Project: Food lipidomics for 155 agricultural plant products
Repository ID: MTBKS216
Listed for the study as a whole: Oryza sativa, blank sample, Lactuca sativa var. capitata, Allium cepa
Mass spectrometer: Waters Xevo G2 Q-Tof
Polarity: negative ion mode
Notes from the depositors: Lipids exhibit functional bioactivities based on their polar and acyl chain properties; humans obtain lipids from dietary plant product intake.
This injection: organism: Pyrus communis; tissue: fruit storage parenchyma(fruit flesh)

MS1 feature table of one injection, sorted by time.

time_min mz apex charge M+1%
5.60 672.472 2.4e2 - -
5.60 219.842 2.3e2 - -
5.60 195.814 2.4e2 - -
5.60 898.541 1.7e2 - -
5.60 148.050 1.4e2 - -
5.61 286.753 1.2e2 - -
5.61 144.881 3.2e2 - -
5.61 197.811 2.7e2 - -
5.61 814.552 1.6e2 - -
5.61 136.051 1.4e2 - -
5.62 299.196 2.1e2 - -
5.62 159.976 2.1e2 - -
5.62 101.934 2.4e2 - -
5.62 800.619 1.8e2 - -
5.62 776.418 1.4e2 - -
5.63 123.056 1.6e2 - -
5.63 221.841 3.1e2 - -
5.64 655.580 2.0e2 - -
5.64 898.632 4.4e2 - -
5.64 887.699 3.0e2 - -
5.64 899.654 2.7e2 - -
5.64 137.012 1.4e2 - -
5.65 883.660 4.3e2 - -
5.65 876.664 2.6e2 - -
5.65 754.419 2.0e2 - -
5.65 124.050 1.4e2 - -
5.65 101.939 1.8e2 - -
5.65 162.893 1.7e2 - -
5.65 698.497 1.7e2 - -
5.66 322.718 5.0e2 - -
5.66 134.037 1.5e2 - -
5.66 885.700 3.8e2 - -
5.66 877.669 2.4e2 - -
5.67 884.674 4.6e2 - -
5.67 699.497 2.5e2 - -
5.67 731.617 1.7e2 - -
5.67 714.617 1.4e2 - -
5.67 692.449 3.4e2 - -
5.67 904.686 1.7e2 - -
5.68 133.014 5.0e2 - -
5.68 115.005 2.0e2 - -
5.68 838.674 2.0e2 - -
5.68 134.894 1.9e2 - -
5.68 758.474 1.8e2 - -
5.68 137.009 2.9e2 - -
5.68 123.053 2.0e2 - -
5.69 873.627 3.9e2 - -
5.69 876.651 2.2e2 - -
5.69 798.605 1.8e2 - -
5.69 106.042 1.8e2 - -
5.69 109.039 3.9e2 - -
5.70 874.645 3.5e2 - -
5.70 144.920 3.0e2 - -
5.70 898.636 2.1e2 - -
5.70 681.616 1.6e2 - -
5.70 324.718 1.3e2 - -
5.70 717.587 3.8e2 - -
5.70 692.437 3.5e2 - -
5.70 219.846 3.3e2 - -
5.70 841.603 3.2e2 1 69
5.70 101.936 5.1e2 - -
5.70 299.200 3.3e2 - -
5.70 159.980 2.3e2 - -
5.71 744.622 3.5e2 - -
5.71 977.738 3.1e2 - -
5.71 144.886 1.8e2 - -
5.71 115.002 1.6e2 - -
5.72 887.651 1.4e2 - -
5.72 976.739 3.5e2 - -
5.72 101.931 1.9e2 - -
5.72 134.892 1.2e2 - -
5.73 693.445 4.1e2 - -
5.73 322.711 3.6e2 - -
5.73 195.812 2.3e2 - -
5.73 901.672 2.1e2 - -
5.73 299.195 2.4e2 - -
5.73 136.052 2.1e2 - -
5.74 200.861 2.3e2 - -
5.74 934.705 2.2e2 - -
5.74 754.428 2.0e2 1 48
5.75 134.895 4.0e2 - -
5.75 124.050 1.1e2 - -
5.75 870.700 3.8e2 - -
5.75 144.881 2.5e2 - -
5.75 219.842 4.5e2 - -
5.75 793.441 2.2e2 - -
5.75 824.611 1.8e2 - -
5.75 137.009 1.5e2 - -
5.75 716.579 1.2e2 - -
5.76 1031.700 3.0e2 1 48
5.76 221.844 2.9e2 - -
5.76 1051.751 3.0e2 - -
5.76 760.469 1.9e2 - -
5.76 318.720 1.6e2 - -
5.76 182.835 1.6e2 - -
5.76 199.807 1.2e2 - -
5.76 1064.713 1.2e2 - -
5.77 221.838 2.2e2 - -
5.77 913.557 1.7e2 - -
5.77 1002.733 1.4e2 - -
5.77 692.445 3.0e2 - -
5.77 107.026 2.1e2 - -
5.78 694.451 3.7e2 - -
5.78 1090.735 2.3e2 - -
5.78 984.697 2.3e2 - -
5.78 134.035 1.4e2 - -
5.78 934.700 4.0e2 - -
5.78 121.040 3.8e2 - -
5.78 101.933 2.5e2 - -
5.78 733.434 1.5e2 - -
5.79 115.003 2.2e2 - -
5.79 814.543 1.6e2 - -
5.79 106.041 3.0e2 - -
5.79 159.976 2.8e2 - -
5.79 1075.744 2.0e2 - -
5.79 1002.752 1.9e2 - -
5.79 119.025 1.3e2 - -
5.79 1051.733 1.3e2 - -
5.80 697.480 4.7e2 - -
5.80 200.853 3.1e2 - -
5.80 696.466 4.7e2 - -
5.80 1090.718 3.7e2 1 49
5.80 324.717 2.3e2 - -
5.81 1066.712 1.3e2 - -
5.81 934.717 1.4e2 - -
5.82 121.042 3.7e2 - -
5.82 219.856 2.0e2 - -
5.82 134.038 1.4e2 - -
5.83 1074.751 4.0e2 - -
5.83 670.449 2.9e2 - -
5.83 897.596 2.2e2 - -
5.83 789.402 1.2e2 - -
5.84 102.936 2.2e2 - -
5.84 699.502 1.8e2 - -
5.84 159.978 1.5e2 - -
5.84 697.486 4.0e2 - -
5.84 682.628 2.6e2 - -
5.84 146.965 1.9e2 - -
5.84 113.000 1.8e2 - -
5.85 673.478 2.6e2 - -
5.85 320.709 2.4e2 - -
5.85 692.435 2.2e2 - -
5.86 728.642 4.8e2 - -
5.86 842.613 2.7e2 - -
5.86 758.459 1.3e2 - -
5.86 197.808 3.5e2 - -
5.86 857.652 1.8e2 - -
5.87 219.847 2.7e2 - -
5.87 134.896 2.2e2 - -
5.87 200.862 1.3e2 - -
5.87 814.557 1.2e2 - -
5.87 671.467 4.6e2 - -
5.87 144.883 3.3e2 - -
5.87 718.620 3.0e2 - -
5.87 134.038 2.5e2 - -
5.87 115.005 2.1e2 - -
5.88 320.719 4.6e2 - -
5.88 195.812 3.4e2 - -
5.88 800.624 1.8e2 - -
5.88 890.689 1.9e2 - -
5.89 858.649 3.6e2 - -
5.89 144.886 3.1e2 - -
5.89 745.627 2.7e2 - -
5.89 130.039 2.3e2 - -
5.89 813.609 1.5e2 - -
5.90 322.714 3.6e2 - -
5.90 197.811 2.6e2 - -
5.90 694.453 2.2e2 - -
5.90 146.882 1.2e2 - -
5.90 160.892 1.6e2 - -
5.90 148.048 1.5e2 - -
5.91 842.623 2.2e2 - -
5.91 197.807 2.4e2 - -
5.92 746.626 2.3e2 - -
5.92 824.605 2.3e2 - -
5.92 670.457 4.3e2 - -
5.92 116.931 1.5e2 - -
5.92 182.839 1.2e2 - -
5.92 671.465 4.6e2 - -
5.92 162.837 1.2e2 - -
5.93 888.670 3.5e2 - -
5.93 727.621 2.5e2 - -
5.93 324.718 2.1e2 - -
5.93 812.639 1.7e2 - -
5.93 123.058 1.2e2 - -
5.93 144.880 3.2e2 - -
5.93 712.635 1.9e2 - -
5.94 740.641 2.9e2 - -
5.94 700.606 1.8e2 - -
5.94 142.038 1.4e2 - -
5.95 711.633 2.8e2 - -
5.95 886.665 3.4e2 - -
5.95 978.751 2.2e2 - -
5.95 876.649 2.0e2 - -
5.95 898.703 4.0e2 - -
5.95 897.681 2.6e2 - -
5.95 854.620 2.0e2 - -
5.95 156.981 1.6e2 - -
5.96 696.470 2.2e2 - -
5.96 741.646 1.6e2 - -
5.96 698.473 1.5e2 - -
5.97 320.724 1.9e2 - -
5.97 1028.765 3.5e2 - -
5.97 673.483 1.4e2 - -
5.98 915.681 1.9e2 - -
5.98 692.445 3.8e2 - -
5.98 898.681 2.3e2 - -
5.98 101.937 2.2e2 - -
5.98 138.024 2.1e2 - -
5.98 757.619 1.6e2 - -
5.98 300.203 1.8e2 - -
5.98 699.494 1.2e2 - -
5.99 159.978 4.0e2 - -
5.99 320.717 4.0e2 - -
5.99 119.026 2.6e2 - -
5.99 322.716 2.0e2 - -
5.99 694.454 1.9e2 - -
5.99 142.881 3.9e2 - -
5.99 134.034 2.1e2 - -
5.99 927.704 1.1e2 - -
6.00 1087.730 4.1e2 - -
6.00 144.885 3.5e2 - -
6.00 199.808 2.8e2 - -
6.00 1151.742 1.7e2 - -
6.00 102.934 1.7e2 - -
6.00 134.895 2.0e2 - -
6.01 133.012 4.8e2 - -
6.01 106.041 2.6e2 - -
6.01 804.574 1.4e2 - -
6.01 148.048 2.3e2 - -
6.01 182.838 1.2e2 - -
6.02 696.475 3.9e2 - -
6.02 430.635 2.5e2 - -
6.02 1089.743 1.4e2 - -
6.03 136.043 2.5e2 - -
6.03 691.444 4.0e2 - -
6.03 115.003 3.3e2 - -
6.03 1087.765 3.3e2 - -
6.03 1088.744 2.0e2 - -
6.03 137.037 1.2e2 - -
6.04 320.714 4.5e2 - -
6.04 324.710 1.4e2 - -
6.04 171.947 1.3e2 - -
6.05 107.025 1.9e2 - -
6.05 1056.787 1.4e2 - -
6.05 1441.917 2.6e2 - -
6.05 894.619 1.8e2 - -
6.05 116.027 1.2e2 - -
6.06 1439.910 3.8e2 - -
6.06 145.046 2.6e2 - -
6.06 115.008 1.8e2 - -
6.07 1440.882 4.0e2 - -
6.07 670.455 3.1e2 - -
6.07 221.843 2.7e2 - -
6.07 134.896 2.2e2 - -
6.07 195.812 2.1e2 - -
6.07 693.454 2.6e2 - -
6.07 900.665 2.4e2 - -
6.07 123.057 2.1e2 - -
6.08 1054.755 2.4e2 - -
6.08 927.568 1.2e2 - -
6.08 769.369 1.4e2 - -
6.08 144.882 4.6e2 - -
6.09 299.201 4.1e2 - -
6.09 1076.747 2.4e2 - -
6.09 101.932 1.6e2 - -
6.09 144.922 1.3e2 - -
6.09 133.015 3.2e2 - -
6.10 697.493 3.8e2 - -
6.10 136.048 2.7e2 - -
6.10 691.429 4.9e2 - -
6.10 924.605 2.3e2 - -
6.11 142.881 2.8e2 - -
6.11 134.893 2.1e2 - -
6.11 759.656 2.3e2 - -
6.11 1076.768 2.2e2 - -
6.11 814.636 1.7e2 - -
6.11 670.465 4.6e2 - -
6.12 712.644 2.8e2 1 72
6.12 693.449 4.3e2 - -
6.13 729.640 3.6e2 - -
6.13 324.716 3.2e2 - -
6.13 101.934 2.2e2 - -
6.13 697.480 3.7e2 - -
6.13 754.428 1.5e2 - -
6.13 758.460 2.2e2 - -
6.13 754.442 1.8e2 - -
6.13 130.041 1.8e2 - -
6.13 257.820 1.4e2 - -
6.14 142.886 3.5e2 - -
6.14 299.204 3.4e2 - -
6.14 159.977 3.2e2 - -
6.14 125.039 1.4e2 - -
6.15 121.040 1.2e2 - -
6.16 1440.903 2.6e2 - -
6.16 134.896 2.4e2 - -
6.16 219.846 3.8e2 - -
6.16 432.628 1.2e2 - -
6.17 691.430 4.7e2 - -
6.17 1003.761 3.5e2 - -
6.17 221.844 3.3e2 - -
6.18 670.452 5.0e2 - -
6.18 672.460 1.6e2 - -
6.18 732.446 1.5e2 - -
6.19 144.889 2.4e2 - -
6.19 1003.741 3.9e2 - -
6.19 107.026 1.9e2 - -
6.20 849.628 2.0e2 - -
6.20 771.645 1.7e2 - -
6.20 162.895 1.3e2 - -
6.20 1439.879 3.5e2 - -
6.20 673.462 2.4e2 - -
6.20 724.668 1.8e2 - -
6.20 159.973 1.3e2 - -
6.20 780.460 1.2e2 - -
6.21 324.710 1.5e2 - -
6.21 199.803 4.3e2 - -
6.22 696.476 4.1e2 - -
6.22 123.056 3.3e2 - -
6.22 221.840 2.3e2 - -
6.22 1129.664 1.6e2 - -
6.22 151.055 3.2e2 - -
6.23 1114.742 3.7e2 - -
6.23 101.935 3.4e2 - -
6.23 692.430 3.1e2 - -
6.23 1032.766 2.2e2 - -
6.23 258.902 1.2e2 - -
6.24 1149.718 1.5e2 - -
6.25 840.635 5.1e2 - -
6.25 322.718 4.0e2 - -
6.25 1093.766 2.5e2 - -
6.25 134.035 2.1e2 - -
6.25 1440.903 1.5e2 - -
6.25 133.013 4.5e2 - -
6.25 107.026 2.2e2 - -
6.25 1442.916 2.0e2 1 36
6.25 148.050 1.3e2 - -
6.25 144.881 3.5e2 - -
6.26 219.850 3.5e2 - -
6.26 886.686 2.9e2 - -
6.26 875.637 2.8e2 - -
6.26 887.684 3.0e2 - -
6.26 110.041 1.8e2 - -
6.26 1149.694 1.3e2 - -
6.27 877.642 2.3e2 - -
6.27 1129.712 2.2e2 - -
6.27 1102.780 1.3e2 - -
6.27 1441.909 3.4e2 - -
6.27 698.477 3.1e2 - -
6.27 219.845 2.3e2 - -
6.28 754.427 2.6e2 - -
6.28 320.712 4.2e2 - -
6.28 1118.765 2.1e2 - -
6.29 195.810 3.3e2 - -
6.29 320.717 2.8e2 - -
6.29 318.719 1.3e2 - -
6.29 691.432 4.9e2 - -
6.29 887.698 3.4e2 - -
6.29 670.454 3.3e2 - -
6.29 791.362 1.4e2 - -
6.29 263.892 1.4e2 - -
6.30 671.466 4.8e2 - -
6.30 841.646 4.8e2 - -
6.30 693.456 4.9e2 1 29
6.30 877.679 4.8e2 - -
6.30 144.923 2.2e2 - -
6.31 159.975 4.8e2 - -
6.31 875.655 4.2e2 - -
6.31 903.682 1.4e2 - -
6.31 139.050 1.2e2 - -
6.31 134.035 2.3e2 - -
6.31 887.679 2.2e2 - -
6.32 144.054 1.2e2 - -
6.32 144.884 4.5e2 - -
6.32 221.844 2.6e2 - -
6.32 115.001 2.4e2 - -
6.32 146.966 1.8e2 - -
6.32 877.663 1.5e2 - -
6.33 697.469 4.0e2 - -
6.33 134.896 2.2e2 - -
6.34 142.885 2.5e2 - -
6.34 257.818 2.3e2 - -
6.34 841.649 3.4e2 - -
6.34 1057.789 1.7e2 - -
6.35 691.443 4.4e2 - -
6.35 107.027 1.5e2 - -
6.35 148.052 1.5e2 - -
6.35 133.013 4.0e2 - -
6.35 195.813 2.9e2 - -
6.35 130.041 2.1e2 - -
6.35 318.722 1.4e2 - -
6.36 828.666 2.7e2 - -
6.36 1056.800 1.5e2 - -
6.36 699.482 1.3e2 - -
6.37 115.006 2.0e2 - -
6.37 322.718 2.9e2 - -
6.37 693.463 2.8e2 - -
6.37 146.967 2.7e2 - -
6.37 121.041 1.2e2 - -
6.38 137.008 1.6e2 - -
